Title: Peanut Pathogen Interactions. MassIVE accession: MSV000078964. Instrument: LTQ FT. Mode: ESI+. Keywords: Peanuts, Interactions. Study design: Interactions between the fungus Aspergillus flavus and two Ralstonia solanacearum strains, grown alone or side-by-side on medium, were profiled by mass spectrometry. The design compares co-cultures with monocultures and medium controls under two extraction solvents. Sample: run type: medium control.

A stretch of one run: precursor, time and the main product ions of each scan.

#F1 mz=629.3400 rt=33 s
strong (>30%): 610.3495 611.2429
medium (5-30%): 475.2973 497.2687 509.0244 513.3557 515.2667 528.2805 540.1989 541.3062 556.4325 566.1740 568.8364 570.0543 582.3569 584.2257 592.3003 612.2788

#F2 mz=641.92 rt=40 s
strong (>30%): 595.2406 623.2158 624.2036
medium (5-30%): 375.1909 479.1297 513.2577 527.2415 541.2528 553.1353 555.2783 580.8418 581.8463 583.2053 596.4852 597.2932 605.2042 613.2644 625.2782

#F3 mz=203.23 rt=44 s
strong (>30%): 157.0786 184.9853
medium (5-30%): 85.9931 112.9641 116.9059 132.0201 142.8427 158.9123 160.1110 175.0748
weak (<5%): 106.9353

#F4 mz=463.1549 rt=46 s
strong (>30%): 241.1014 245.1073 337.1147 402.0595 444.1622 445.1542
medium (5-30%): 278.9433 281.9925 301.1725 338.7026 343.0868 377.2366 403.1255 416.1743 417.1594 418.1718 419.1842 446.1890

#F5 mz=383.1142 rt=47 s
strong (>30%): 311.0538 336.9346 365.1720
medium (5-30%): 164.8696 233.0437 263.0195 270.1917 272.1256 275.0723 299.1663 315.0327 321.1525 323.1969 339.1247 347.2535 355.1143 366.1842 373.9096

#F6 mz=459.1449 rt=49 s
strong (>30%): 440.1488 441.1144
medium (5-30%): 245.0521 262.9776 296.1182 327.1306 345.2231 346.1396 391.0343 398.2708 399.0699 412.2798 413.1613 414.1737 415.1564 417.3036 423.1580 442.2062

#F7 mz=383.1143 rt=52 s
strong (>30%): 337.0811 365.1241
medium (5-30%): 211.0961 232.8934 250.9944 263.0226 270.1284 275.0406 299.3000 310.9401 315.0769 323.0055 339.1497 347.1206 355.1186 364.1691 366.2029 373.7166

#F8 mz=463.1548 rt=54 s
strong (>30%): 337.1731 402.0609 444.2420 445.1855
medium (5-30%): 278.9112 282.0587 282.9716 343.1104 349.0934 350.0688 377.2198 401.4191 403.0561 416.4009 417.2074 418.2401 419.2326 427.1819

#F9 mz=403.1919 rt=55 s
strong (>30%): 384.3849 385.1569
medium (5-30%): 266.9942 271.1257 288.0848 289.1146 290.0692 312.9251 331.1015 335.0125 343.0445 357.0465 359.1166 366.9918 372.9440 375.0503 386.1887 386.9539

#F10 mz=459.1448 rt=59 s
strong (>30%): 440.1785 441.1376
medium (5-30%): 245.0424 263.0933 296.0625 327.1087 345.1684 346.1461 383.0803 391.1801 398.3102 399.0237 413.0787 414.1341 415.1003 417.2673 423.2174 442.1854

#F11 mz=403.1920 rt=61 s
strong (>30%): 384.4065 385.1514
medium (5-30%): 222.9487 264.1757 266.9610 271.0940 288.1473 289.1406 290.0875 313.0483 331.1227 334.9486 343.0406 356.9240 359.1647 367.2109 373.1342 386.1469

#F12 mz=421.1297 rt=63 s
strong (>30%): 308.1443 321.1241 402.1434 403.0992
medium (5-30%): 146.9476 210.0165 259.1534 290.0643 330.9734 347.1353 349.1776 360.3549 361.1073 374.3014 375.1615 376.1776 377.1643 404.1579

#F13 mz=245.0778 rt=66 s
strong (>30%): 86.0260 217.0907 227.0118
medium (5-30%): 131.9889 144.0336 170.1539 170.9011 177.0610 180.9641 185.0088 189.0437 199.1263 208.8891
weak (<5%): 154.9097

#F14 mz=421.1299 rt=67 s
strong (>30%): 308.0978 321.0710 402.1430 403.1062
medium (5-30%): 146.9326 210.0761 259.0938 263.0855 290.0709 331.0618 347.1268 349.1025 360.3889 361.0977 375.0930 376.1929 377.1222 404.2681

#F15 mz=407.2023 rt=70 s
strong (>30%): 346.8975 389.0961
medium (5-30%): 129.0551 242.1305 279.1592 287.1098 294.0839 308.1440 316.8634 328.9337 344.9730 349.1323 351.1955 361.0872 363.1243 371.1321 388.4138 390.0759

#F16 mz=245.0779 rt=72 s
strong (>30%): 85.9635 217.0430 226.9744
medium (5-30%): 131.8989 144.1650 171.2036 182.8321 185.1437 199.0423 200.0834 201.0809 202.1311 203.1392
weak (<5%): 116.0986 177.0527

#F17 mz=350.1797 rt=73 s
strong (>30%): 210.1635 230.0935 293.1299 305.2223 331.1289 332.0975
medium (5-30%): 140.1345 188.0168 249.1808 251.2424 270.1413 276.2162 288.2475 290.0370 304.1505 306.1860 314.0921 322.0441

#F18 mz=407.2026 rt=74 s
strong (>30%): 346.9580 389.1034
medium (5-30%): 129.0826 242.0766 279.1352 287.0182 294.0631 303.0721 308.1570 316.9776 328.9581 349.0935 351.1262 361.0824 363.1465 370.9728 388.3890 390.1546

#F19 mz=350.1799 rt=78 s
strong (>30%): 210.0344 230.1149 293.2155 305.1583 331.1227 332.0897
medium (5-30%): 140.1683 188.0583 236.2323 237.0100 249.0195 276.2299 288.1040 292.3499 303.2327 306.1800 314.1685 333.2009

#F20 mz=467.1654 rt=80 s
strong (>30%): 245.1172 377.2281 448.2689 449.2181
medium (5-30%): 247.9618 249.0811 287.0512 304.1909 305.0993 347.1864 376.3501 398.2139 407.0866 420.1027 421.0793 422.1852 423.1860 450.2545

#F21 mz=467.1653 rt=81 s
strong (>30%): 245.0381
medium (5-30%): 377.2328 448.1639 449.1754
weak (<5%): 287.1372 305.0955 347.0257 407.0609 422.2224

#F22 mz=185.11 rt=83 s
strong (>30%): 112.0182 123.1116 167.0984 168.0990
medium (5-30%): 114.9654 124.9360 139.0424 140.0645 156.9784
weak (<5%): 148.9907

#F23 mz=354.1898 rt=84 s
strong (>30%): 173.9725 335.3445 336.1198
medium (5-30%): 149.0110 176.9177 210.0045 224.9454 242.1569 263.9428 272.2941 280.0784 283.1275 286.0605 294.0664 307.2918 308.0637 310.1160 344.7520

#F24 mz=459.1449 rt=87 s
strong (>30%): 414.1045 441.1394 442.1403
medium (5-30%): 245.0583 263.1009 273.0628 298.0953 329.0344 346.2740 347.2177 360.1297 399.2367 400.0662 413.0904 415.1652 416.1884 417.2130 443.2331

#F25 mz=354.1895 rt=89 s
strong (>30%): 173.8960 336.0526
medium (5-30%): 149.0061 176.9543 203.0555 225.0428 263.3182 264.0789 272.2026 279.0046 280.0596 283.1200 285.9178 293.9933 307.1283 308.0332 310.1022 335.1549

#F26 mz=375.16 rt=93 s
strong (>30%): 357.1046
medium (5-30%): 129.0725 140.0457 210.1433 236.1384 243.1165 285.2329 300.0547 314.2235 315.0449 317.0645 318.0814 329.1616 330.3452 331.1370 339.0844 356.1373 358.1000

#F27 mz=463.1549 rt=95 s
strong (>30%): 403.0797 419.2112 445.1637 446.1375
medium (5-30%): 263.0529 305.1709 332.0921 337.2497 349.1792 350.1410 351.1523 365.1452 375.1356 403.9998 417.1097 418.1422 420.1571 447.2488

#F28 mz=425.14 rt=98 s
strong (>30%): 365.0169 407.1213
medium (5-30%): 149.0218 177.0367 207.0147 215.0743 262.0886 311.1001 312.1367 326.1728 357.1047 367.1080 378.0953 379.0760 380.0985 381.1521 389.2098 406.2091

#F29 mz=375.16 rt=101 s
strong (>30%): 331.1543 356.3271 357.1695
medium (5-30%): 236.2231 243.1780 261.0567 285.1960 300.1859 313.1770 314.1230 315.0930 317.0435 318.1077 329.1255 330.1663 339.1677 358.1968 359.2159

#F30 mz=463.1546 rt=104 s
strong (>30%): 403.0838 419.2014 445.1579 446.1062
medium (5-30%): 263.0711 305.1051 332.0559 337.2529 349.2066 350.1403 351.1414 365.1041 374.0949 375.1741 404.0485 420.1888 427.1929 447.1020

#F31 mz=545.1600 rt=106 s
strong (>30%): 507.2578 508.2724 526.2164 527.2034 528.3372
medium (5-30%): 398.1377 406.3274 412.1999 413.1551 456.2238 457.2147 471.2193 472.2563 484.0652 485.0010 500.1656 501.2131 509.2522

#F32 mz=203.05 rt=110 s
strong (>30%): 85.9875 142.9180 185.0254
medium (5-30%): 112.8693 116.0735 132.0323 157.0771 161.0186 186.0114
weak (<5%): 120.9347

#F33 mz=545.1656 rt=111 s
strong (>30%): 457.2081 507.2307 508.2536 526.2047 527.2504
medium (5-30%): 382.1407 398.2093 412.2468 413.1413 419.2207 431.1507 456.2290 484.2916 500.2150 501.2365 503.3695 509.2500 528.3076

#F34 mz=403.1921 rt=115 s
strong (>30%): 136.0121 385.4037 386.1528
medium (5-30%): 140.0312 264.1812 273.0441 288.1304 291.1878 313.9771 331.2767 336.0488 343.3536 344.0749 358.1246 360.1407 368.2352 374.0703 387.1658

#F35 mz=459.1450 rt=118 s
strong (>30%): 400.0161 414.1719 441.1614 442.1374
medium (5-30%): 177.0125 245.0597 263.0663 287.1102 328.1373 346.1830 360.1609 371.1328 399.1108 413.3716 415.1577 416.1404 417.2845 443.1736

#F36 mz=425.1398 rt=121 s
strong (>30%): 365.1006 406.1625 407.1105
medium (5-30%): 148.9135 177.0338 215.0894 262.0945 312.1298 326.1618 357.0907 364.3856 366.1781 367.1115 378.0999 379.0716 380.1251 381.1202 389.1457

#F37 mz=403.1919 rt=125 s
strong (>30%): 136.0210 385.4242 386.1533
medium (5-30%): 140.1027 264.1712 273.0540 288.1607 290.1703 291.0833 314.1348 331.2154 335.9537 343.2701 344.0754 358.0602 360.1370 368.1604 387.1801

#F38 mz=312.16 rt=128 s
strong (>30%): 237.9722 266.0104 268.0811 294.1098
medium (5-30%): 123.0325 149.9541 175.9937 177.9109 180.0271 215.1488 222.0599 252.0452 253.1402 265.0797 280.1716 283.3314 284.0165 295.0050

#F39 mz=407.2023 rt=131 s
strong (>30%): 348.0240 390.1126
medium (5-30%): 129.0477 242.1359 279.1117 294.1060 295.0559 308.1504 334.1378 339.9330 349.1559 350.1607 362.1099 363.2963 364.1511 372.1253 389.2979 391.0658

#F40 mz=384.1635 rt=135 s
strong (>30%): 324.0726 366.1720
medium (5-30%): 232.9781 264.0038 271.1089 272.7484 285.1627 293.7388 309.1772 315.9886 327.0963 338.1313 339.1516 340.1340 348.1475 354.1376 356.1442 367.1978

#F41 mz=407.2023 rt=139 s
strong (>30%): 347.8682 389.4311 390.1610
medium (5-30%): 129.0775 242.0758 279.1902 294.1041 295.0962 308.1252 318.0263 339.9177 349.2143 350.2214 362.0908 363.2779 364.2685 372.3469 391.1457

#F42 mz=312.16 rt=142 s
strong (>30%): 266.0287 294.0936
medium (5-30%): 175.9973 176.9769 178.0191 215.1112 222.1376 238.0882 252.0856 253.1693 265.0057 268.0732 280.0725 282.1558 283.1597 283.9986 293.3210 295.1827

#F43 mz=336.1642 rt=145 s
strong (>30%): 317.2591 318.1153
medium (5-30%): 204.0373 205.0107 210.0678 237.1671 262.0652 272.0201 276.0295 277.1181 279.1848 290.1088 291.1505 292.0681 304.1781 308.1201 319.0874 326.7650

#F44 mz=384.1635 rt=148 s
strong (>30%): 323.9459 366.0505
medium (5-30%): 233.0054 253.2158 264.0198 270.0652 271.1366 272.1860 274.3314 294.1158 312.0932 316.1171 326.2300 338.1053 340.0986 348.0630 356.0276 367.1081

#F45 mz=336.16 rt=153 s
strong (>30%): 318.0666
medium (5-30%): 204.0725 210.1064 237.0976 262.0588 268.0173 272.1804 276.0198 277.1305 279.0777 290.0959 291.2212 292.1224 306.0027 308.0443 317.1368 319.1457 326.7547

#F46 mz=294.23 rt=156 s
strong (>30%): 129.0598 276.0757
medium (5-30%): 131.9743 203.7677 233.9349 248.0517 277.0750
weak (<5%): 250.1489 285.2541

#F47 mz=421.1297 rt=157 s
strong (>30%): 308.1141 321.1158 376.1256 377.1659 403.1818 404.1508
medium (5-30%): 146.9121 309.1129 322.1101 338.2150 347.1949 349.2009 354.1157 362.0509 375.1722 378.1183 386.2690 405.2048

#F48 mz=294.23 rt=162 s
strong (>30%): 129.0273 276.0249
medium (5-30%): 132.0289 234.0330 248.0742 277.1720
weak (<5%): 203.9131 231.1852 250.1794 266.2016 284.8676

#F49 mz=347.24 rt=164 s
strong (>30%): 185.0287 329.0146
medium (5-30%): 140.0720 203.0281 231.0378 261.0461 287.0044 301.0766 303.0768 317.0382 330.1562
weak (<5%): 159.0574 208.1767 273.0817 275.0860 291.1655 311.1120 319.1581

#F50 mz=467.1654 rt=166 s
strong (>30%): 245.0325 449.2183 450.1847
medium (5-30%): 263.1304 287.1631 303.1158 305.1351 336.0209 347.0862 378.1929 407.1602 408.1011 421.1282 422.0554 423.1879 424.2012 451.2063 458.4417

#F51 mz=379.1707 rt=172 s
strong (>30%): 294.1523 295.1429 304.1276 347.2176 360.1454 361.1022
medium (5-30%): 210.0173 211.1514 217.0226 293.1450 302.1740 303.1502 305.1224 308.1934 332.3269 333.1294 335.1713 362.1934

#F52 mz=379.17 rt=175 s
strong (>30%): 294.1353 295.1389 303.1505 304.1362 360.1620 361.1395
medium (5-30%): 209.0690 210.0601 211.1264 217.0844 277.1447 293.1430 302.1658 305.1736 332.1787 333.2165 335.1243 347.2820

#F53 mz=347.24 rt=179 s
strong (>30%): 185.0241 329.1028
medium (5-30%): 140.0637 203.0593 245.0434 249.0863 261.0740 286.9788 301.1844 303.1223 317.0201 319.2778 330.1962
weak (<5%): 208.1799 234.0273 275.0583 291.0227 311.1034

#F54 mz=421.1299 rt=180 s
strong (>30%): 308.1124 321.1194 376.2147 377.1920 403.1459 404.1222
medium (5-30%): 146.9603 309.1992 322.2000 338.2564 347.1447 349.2054 354.0094 362.0466 375.2628 378.0752 386.2461 405.1040

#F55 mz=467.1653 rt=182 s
strong (>30%): 244.9961 449.1892 450.1785
medium (5-30%): 263.0786 303.0946 305.0690 347.0330 378.1619 407.0974 408.0672 411.1873 421.1385 422.1007 423.1898 424.1815 430.8745 435.2393 451.2094

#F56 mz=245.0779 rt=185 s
strong (>30%): 217.8540 228.1447 229.0315
medium (5-30%): 84.0027 113.9596 114.9486 120.0752 128.9739 133.0611 144.1800 172.0402 174.9545 185.0964 186.0866 187.1082 190.2046 199.2069 200.0942

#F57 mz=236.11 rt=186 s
strong (>30%): 190.9639 192.0147 208.0398 217.9241
medium (5-30%): 100.9396 110.9663 137.9035 163.0837 167.0547 173.9611 177.1463 187.2128 190.1322 193.1445 196.1547 206.8977 217.0315 227.1821

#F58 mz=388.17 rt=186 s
strong (>30%): 370.1705
medium (5-30%): 157.1054 175.1067 226.0526 256.0488 257.1672 270.1492 274.2169 288.1421 327.3868 328.1214 342.0852 344.1152 352.1764 360.2101 369.4081 371.1768 378.8037

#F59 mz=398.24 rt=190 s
strong (>30%): 315.1024 380.1447 382.1968 383.2501
medium (5-30%): 209.9960 238.2861 266.1764 267.1802 307.9334 330.1895 336.2647 338.1000 352.0398 354.1713 362.1867 379.3789 381.2165 389.1712

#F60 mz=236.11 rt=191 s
strong (>30%): 166.9645 190.1509 208.0417 218.0123
medium (5-30%): 163.1781 163.9272 172.9350 191.0508 192.0676 193.0984 205.9470 227.0298
weak (<5%): 109.8843 121.8941 151.1904 159.9066 202.0669
